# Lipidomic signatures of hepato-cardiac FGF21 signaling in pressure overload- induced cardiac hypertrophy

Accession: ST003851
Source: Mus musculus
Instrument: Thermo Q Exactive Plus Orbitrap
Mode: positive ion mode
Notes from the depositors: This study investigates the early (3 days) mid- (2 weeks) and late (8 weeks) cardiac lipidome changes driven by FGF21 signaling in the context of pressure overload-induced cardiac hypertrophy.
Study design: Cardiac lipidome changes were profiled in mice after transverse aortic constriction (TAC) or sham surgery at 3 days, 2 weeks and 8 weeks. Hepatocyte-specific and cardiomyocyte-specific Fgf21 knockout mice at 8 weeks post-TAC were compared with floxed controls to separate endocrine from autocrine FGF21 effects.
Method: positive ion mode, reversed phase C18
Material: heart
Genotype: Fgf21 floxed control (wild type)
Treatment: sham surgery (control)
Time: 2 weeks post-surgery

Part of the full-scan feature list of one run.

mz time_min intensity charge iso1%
340.320 1.07 8.9e5 - -
672.431 1.07 4.0e5 3 119
504.826 1.07 3.5e5 - -
528.307 1.07 2.5e5 - -
448.290 1.07 2.2e5 - -
504.575 1.07 2.2e5 - -
291.252 1.07 2.2e5 - -
611.377 1.07 2.0e5 1 42
1008.144 1.07 1.6e5 2 140
454.373 1.07 1.1e5 - -
546.355 1.10 2.5e6 1 29
303.231 1.10 1.2e6 1 20
482.323 1.10 7.9e5 - -
390.336 1.10 7.5e5 - -
386.326 1.10 6.7e5 1 20
780.510 1.10 2.9e5 - -
348.289 1.10 2.1e5 - -
343.331 1.10 1.6e5 - -
384.346 1.10 1.5e5 - -
167.013 1.10 1.5e5 - -
245.190 1.10 1.2e5 - -
410.347 1.10 1.0e5 - -
186.044 1.10 9.3e4 - -
346.346 1.10 7.7e4 - -
736.484 1.11 4.8e5 - -
468.368 1.11 4.5e5 - -
258.279 1.11 3.5e5 - -
468.389 1.11 3.3e5 - -
574.431 1.11 2.9e5 - -
328.321 1.11 9.1e4 - -
366.336 1.14 2.4e6 - -
530.405 1.14 5.6e5 - -
350.305 1.14 4.6e5 1 22
618.421 1.14 2.6e5 - -
225.221 1.14 2.2e5 - -
287.236 1.14 1.8e5 - -
430.352 1.14 9.8e4 - -
737.567 1.14 9.6e4 - -
330.300 1.14 9.1e4 - -
305.247 1.15 1.6e6 1 21
486.379 1.15 1.2e6 - -
692.458 1.15 9.5e5 - -
282.279 1.15 9.2e5 - -
392.352 1.15 8.3e5 1 29
326.378 1.15 5.4e5 - -
406.368 1.15 3.9e5 - -
500.394 1.15 3.3e5 - -
531.320 1.15 3.1e5 - -
384.394 1.15 2.6e5 - -
364.320 1.15 2.1e5 - -
508.339 1.15 2.1e5 - -
470.384 1.15 1.4e5 - -
636.387 1.15 1.2e5 - -
496.420 1.15 1.0e5 - -
378.336 1.15 9.5e4 - -
414.321 1.19 2.0e6 1 23
300.289 1.19 1.8e6 - -
484.379 1.19 1.3e6 - -
648.432 1.19 1.1e6 - -
567.364 1.19 9.1e5 - -
450.357 1.19 8.6e5 1 26
412.341 1.19 3.7e5 1 25
397.295 1.19 3.7e5 - -
456.368 1.19 3.1e5 - -
604.441 1.19 1.4e5 - -
632.436 1.19 1.3e5 - -
488.275 1.19 1.3e5 - -
410.410 1.19 1.2e5 - -
604.360 1.19 8.6e4 - -
604.405 1.22 1.3e6 - -
370.294 1.22 1.3e6 - -
284.330 1.22 7.4e5 - -
572.370 1.22 2.4e5 - -
644.494 1.22 2.0e5 - -
195.122 1.22 2.0e5 - -
330.336 1.22 1.2e5 - -
586.409 1.25 2.1e6 - -
543.342 1.25 1.8e6 - -
554.392 1.25 1.7e6 - -
572.393 1.25 1.6e6 - -
560.378 1.25 1.3e6 1 31
580.360 1.25 1.1e6 1 39
529.326 1.25 1.0e6 1 30
534.294 1.25 9.3e5 - -
184.073 1.25 7.4e5 - -
558.378 1.25 6.5e5 - -
580.291 1.25 5.3e5 1 30
478.328 1.25 4.4e5 - -
599.261 1.25 3.7e5 - -
564.313 1.25 3.5e5 1 37
516.331 1.25 2.8e5 - -
184.071 1.25 1.8e5 - -
600.467 1.25 1.7e5 - -
516.388 1.25 1.4e5 - -
525.363 1.25 1.4e5 - -
307.262 1.25 1.2e5 - -
416.249 1.25 8.9e4 - -
302.304 1.29 9.6e5 - -
516.352 1.29 9.4e5 - -
556.441 1.29 3.0e5 - -
